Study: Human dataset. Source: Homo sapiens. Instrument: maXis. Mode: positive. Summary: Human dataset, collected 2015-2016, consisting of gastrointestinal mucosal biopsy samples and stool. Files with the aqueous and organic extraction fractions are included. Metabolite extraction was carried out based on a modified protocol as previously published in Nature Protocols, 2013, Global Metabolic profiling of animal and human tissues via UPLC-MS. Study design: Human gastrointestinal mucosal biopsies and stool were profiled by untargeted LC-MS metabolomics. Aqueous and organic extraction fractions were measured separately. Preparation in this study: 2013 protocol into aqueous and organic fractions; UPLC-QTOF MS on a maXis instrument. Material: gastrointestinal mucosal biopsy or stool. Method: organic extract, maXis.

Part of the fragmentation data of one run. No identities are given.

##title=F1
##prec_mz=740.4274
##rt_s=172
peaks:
159.0761 [200]
185.1227 [204]
187.1423 [201]
200.1019 [265]
201.1208 [224]
212.1026 [1000]
214.1199 [337]
242.1472 [201]
286.1740 [289]
296.1931 [426]
299.1714 [405]
313.1853 [250]
317.1796 [198]
325.1873 [530]
342.2117 [203]
453.2446 [419]
454.2422 [236]
526.2913 [176]
627.3392 [321]
641.3525 [290]
642.3611 [204]
708.4025 [227]

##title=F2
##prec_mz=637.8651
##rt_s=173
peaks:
136.0752 [101]
159.0886 [124]
171.1490 [175]
175.1191 [144]
185.1652 [129]
189.1228 [79]
199.1445 [166]
199.1791 [873]
200.1821 [110]
212.1021 [123]
213.1584 [86]
227.1746 [1000]
228.1767 [110]
230.1134 [107]
256.1412 [214]
284.1353 [151]
286.1448 [113]
326.2430 [231]
327.2458 [81]
376.2175 [86]
385.1852 [82]
404.2175 [105]

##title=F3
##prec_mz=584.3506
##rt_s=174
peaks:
129.0638 [310]
129.1030 [250]
130.0826 [262]
141.0638 [197]
155.0802 [392]
169.0976 [200]
197.1281 [488]
198.1297 [273]
215.1373 [1000]
216.1421 [358]
218.1496 [345]
227.0585 [205]
229.1536 [298]
242.1530 [193]
256.1262 [267]
261.1556 [257]
284.1216 [195]
389.2372 [187]
398.2155 [188]
441.2513 [215]
513.2339 [195]
558.0139 [217]

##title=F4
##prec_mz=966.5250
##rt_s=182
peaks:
183.1007 [212]
185.1142 [233]
200.0899 [263]
201.1093 [604]
244.1489 [812]
268.1855 [217]
286.1546 [248]
296.1768 [1000]
313.1634 [237]
314.1830 [298]
325.1649 [215]
343.1630 [209]
357.2229 [396]
385.2169 [462]
498.2660 [215]
513.2703 [292]
547.3058 [225]
609.2888 [258]
726.3625 [295]
736.3870 [210]
839.4391 [401]
840.4435 [279]

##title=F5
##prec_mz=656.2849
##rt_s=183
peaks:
120.0757 [647]
127.0818 [730]
132.0961 [345]
143.1132 [297]
175.0830 [995]
184.0642 [225]
201.1147 [421]
202.0742 [721]
203.0780 [615]
207.1063 [333]
230.0681 [796]
235.0995 [312]
246.0816 [298]
247.1205 [743]
260.0969 [1000]
302.1389 [250]
315.1006 [329]
327.1052 [258]
333.1113 [251]
345.1819 [528]
349.1367 [356]
373.1758 [358]

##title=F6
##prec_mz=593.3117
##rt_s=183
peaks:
166.0782 [61]
180.0957 [107]
221.1052 [64]
249.1050 [64]
271.1360 [74]
297.1579 [91]
309.1207 [57]
323.1786 [62]
325.1434 [85]
327.1673 [95]
343.1527 [1000]
344.1588 [697]
345.1667 [867]
345.2097 [93]
346.1753 [227]
466.2151 [120]
468.2290 [147]
469.2376 [97]
470.2469 [938]
471.2522 [350]
591.2957 [133]
593.3127 [173]

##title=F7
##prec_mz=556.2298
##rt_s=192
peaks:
126.0516 [165]
145.0604 [1000]
154.9421 [173]
164.0744 [233]
173.0904 [207]
177.0228 [220]
184.0693 [188]
194.0842 [167]
195.1114 [207]
215.1018 [265]
217.1218 [192]
218.0619 [194]
231.0458 [293]
249.0950 [675]
251.0936 [224]
252.1035 [263]
303.1214 [197]
311.1472 [201]
313.1580 [169]
325.1628 [280]
377.1509 [194]
395.1617 [231]

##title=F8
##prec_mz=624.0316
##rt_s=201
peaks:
393.9696 [31]
475.9919 [30]
477.9875 [50]
540.0040 [135]
558.0130 [38]
622.0286 [1000]

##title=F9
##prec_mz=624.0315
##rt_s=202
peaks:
393.9698 [34]
475.9916 [37]
477.9879 [58]
540.0037 [119]
558.0150 [40]
622.0284 [1000]

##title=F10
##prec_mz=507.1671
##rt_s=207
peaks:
105.0671 [93]
133.0634 [1000]
134.0671 [416]
189.0212 [653]
190.0237 [115]
207.0317 [776]
225.0418 [686]
226.0447 [104]
243.0535 [347]
244.0540 [79]
282.0706 [341]
283.0715 [101]
296.0436 [93]
300.0786 [149]
328.0707 [79]
339.0916 [136]
354.0495 [88]
357.1008 [233]
372.0616 [110]
373.0688 [87]
375.1114 [301]
376.1165 [90]

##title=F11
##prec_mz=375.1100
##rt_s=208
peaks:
105.0705 [218]
120.0782 [194]
123.0768 [186]
133.0631 [1000]
134.0676 [155]
137.0552 [136]
173.1253 [158]
185.0219 [138]
189.0213 [637]
201.0449 [232]
207.0332 [409]
225.0431 [475]
242.0850 [181]
243.0534 [136]
262.1568 [130]
265.1406 [351]
279.0902 [136]
282.1470 [135]
298.1119 [160]
300.1501 [150]
316.1147 [155]
354.1134 [131]

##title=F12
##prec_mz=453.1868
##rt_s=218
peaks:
112.9913 [101]
119.0914 [76]
123.0457 [78]
133.1009 [159]
137.0600 [88]
154.0255 [75]
154.9422 [73]
159.0341 [94]
197.0803 [75]
213.0772 [78]
223.0886 [105]
240.9966 [75]
247.0422 [116]
247.1609 [75]
249.1399 [76]
257.1761 [77]
269.0571 [73]
295.1951 [82]
320.8532 [83]
323.2248 [87]
352.9176 [78]
453.1858 [1000]

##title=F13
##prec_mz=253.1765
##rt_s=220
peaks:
49.8955 [73]
85.9620 [93]
103.0517 [81]
107.0854 [87]
109.1244 [67]
113.0653 [72]
113.9590 [73]
115.9598 [85]
117.0718 [89]
121.0233 [87]
123.0810 [108]
139.0076 [77]
148.9709 [79]
149.0971 [70]
153.0206 [84]
159.1136 [77]
166.0818 [87]
166.1279 [77]
182.1966 [78]
211.0278 [69]
213.9224 [81]
253.1761 [1000]

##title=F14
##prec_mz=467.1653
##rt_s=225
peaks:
105.0680 [124]
112.0867 [69]
120.0935 [70]
129.1006 [72]
162.0463 [65]
167.9881 [63]
169.0254 [64]
177.0946 [80]
188.1036 [64]
203.0851 [67]
209.1120 [96]
212.8712 [71]
248.1557 [73]
250.1826 [75]
293.1740 [109]
329.0732 [64]
335.1675 [78]
336.6709 [64]
337.2000 [73]
341.2454 [71]
351.2169 [78]
467.1655 [1000]

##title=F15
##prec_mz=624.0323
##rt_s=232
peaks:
477.9878 [38]
540.0042 [110]
558.0149 [36]
622.0286 [1000]

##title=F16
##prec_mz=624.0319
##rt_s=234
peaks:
393.9694 [34]
477.9875 [45]
540.0039 [107]
558.0152 [40]
622.0288 [1000]

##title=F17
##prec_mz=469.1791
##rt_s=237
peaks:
105.0630 [121]
109.0405 [101]
133.0629 [1000]
134.0648 [158]
137.0510 [93]
139.0080 [93]
175.0096 [137]
192.8977 [109]
197.0270 [90]
247.9063 [93]
255.1665 [101]
271.0704 [97]
277.1289 [112]
293.1379 [101]
295.1850 [142]
313.1566 [98]
319.1141 [167]
337.1902 [166]
341.1838 [102]
423.1862 [137]
451.1578 [140]
469.1788 [818]

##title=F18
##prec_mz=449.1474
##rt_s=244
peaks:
133.0639 [80]
141.0680 [43]
147.0385 [42]
147.1148 [82]
151.0146 [56]
163.0144 [247]
175.0147 [105]
181.0235 [52]
227.0471 [45]
236.1275 [49]
239.0452 [74]
240.0477 [48]
255.2133 [42]
313.1102 [56]
331.2181 [57]
337.0223 [1000]
338.0276 [120]
339.0277 [71]
362.0883 [50]
393.0852 [727]
394.0849 [116]
449.1409 [46]

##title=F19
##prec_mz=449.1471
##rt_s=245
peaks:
133.0621 [41]
141.0670 [57]
147.1178 [51]
151.0152 [61]
163.0142 [133]
175.0159 [53]
181.0257 [57]
187.0117 [32]
239.0440 [59]
260.9861 [48]
337.0219 [1000]
338.0252 [134]
355.0343 [42]
393.0842 [672]
394.0893 [138]
395.0891 [48]

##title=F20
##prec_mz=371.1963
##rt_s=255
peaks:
114.0907 [83]
119.0842 [76]
153.0256 [71]
159.0187 [169]
184.1309 [71]
211.0520 [69]
215.0815 [521]
216.0858 [105]
235.1213 [87]
237.1031 [115]
247.9281 [91]
253.1331 [162]
255.1154 [112]
267.1174 [73]
271.1447 [1000]
272.1447 [199]
312.3242 [77]
313.9442 [85]
341.1831 [84]
353.1887 [82]
353.9625 [91]
371.1969 [951]

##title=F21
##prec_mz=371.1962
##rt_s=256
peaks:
120.9796 [188]
123.0800 [181]
131.0875 [191]
175.1479 [181]
189.1028 [181]
215.0819 [971]
235.1198 [245]
247.9346 [188]
249.9281 [218]
253.1300 [264]
255.1104 [210]
257.2241 [220]
261.1442 [171]
267.9693 [169]
271.1458 [1000]
271.9283 [308]
280.9765 [196]
300.9928 [171]
329.9465 [252]
331.9535 [178]
355.9865 [176]
371.1984 [849]

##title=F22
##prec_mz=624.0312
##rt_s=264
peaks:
393.9692 [42]
455.9862 [30]
475.9916 [30]
477.9875 [48]
540.0043 [118]
558.0141 [46]
622.0283 [1000]

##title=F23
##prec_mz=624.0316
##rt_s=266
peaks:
393.9688 [39]
455.9854 [31]
475.9920 [32]
477.9880 [55]
540.0046 [112]
558.0153 [43]
622.0285 [1000]

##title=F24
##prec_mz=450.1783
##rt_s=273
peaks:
91.0557 [124]
113.0020 [115]
122.1039 [117]
133.0642 [1000]
134.0655 [211]
139.0133 [148]
151.0735 [148]
181.0822 [139]
186.9849 [124]
209.0517 [124]
219.1730 [324]
225.0459 [120]
251.1206 [124]
305.0100 [133]
305.0656 [135]
307.0547 [122]
313.2038 [180]
323.2233 [120]
333.2005 [124]
337.2220 [120]
380.3785 [119]
447.2454 [143]

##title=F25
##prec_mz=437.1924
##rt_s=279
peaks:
104.1085 [12]
106.0729 [11]
107.0843 [11]
110.9762 [13]
120.0870 [26]
123.0406 [12]
135.1021 [13]
148.1182 [12]
151.9431 [13]
158.0530 [11]
181.0783 [11]
189.0946 [12]
204.0608 [11]
207.0341 [12]
220.9274 [14]
272.9972 [11]
303.1166 [34]
313.1980 [11]
325.1367 [12]
379.1997 [11]
403.7632 [11]
437.1923 [1000]

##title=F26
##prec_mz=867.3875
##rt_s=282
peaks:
120.0805 [37]
157.0251 [32]
240.9750 [31]
295.1654 [38]
339.8442 [31]
421.9657 [31]
437.1934 [1000]
438.1951 [208]
439.1985 [41]
440.2067 [32]
446.0815 [33]
451.2575 [38]
453.1867 [311]
454.1848 [52]
532.1813 [34]
581.1461 [31]

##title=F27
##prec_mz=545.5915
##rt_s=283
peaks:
106.0688 [47]
109.0663 [46]
110.0758 [47]
119.0831 [104]
120.0805 [51]
124.9893 [71]
133.0637 [115]
161.1367 [49]
177.0100 [46]
209.0459 [64]
225.0399 [79]
229.0273 [46]
251.1233 [251]
263.0622 [51]
265.1408 [95]
277.1213 [46]
283.1498 [1000]
284.1526 [217]
285.1075 [100]
285.1561 [67]
285.2323 [75]
349.1673 [46]

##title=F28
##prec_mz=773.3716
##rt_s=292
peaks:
175.0137 [125]
184.0709 [35]
231.0736 [89]
275.0632 [60]
331.1276 [1000]
332.1299 [173]
387.1888 [683]
388.1916 [151]
389.1949 [33]
437.1876 [32]

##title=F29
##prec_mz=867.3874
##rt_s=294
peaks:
184.0684 [37]
367.6509 [36]
437.1918 [732]
438.1959 [184]
439.2009 [34]
451.1702 [58]
451.6832 [31]
453.1687 [1000]
454.1740 [345]
455.1659 [125]
455.7733 [33]
477.1561 [31]
490.2008 [31]
500.0642 [34]
519.0120 [36]
567.1438 [38]
622.0314 [41]

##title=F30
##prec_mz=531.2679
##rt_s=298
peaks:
107.0832 [30]
119.0837 [1000]
120.0866 [93]
133.0626 [170]
135.0779 [93]
263.1246 [102]
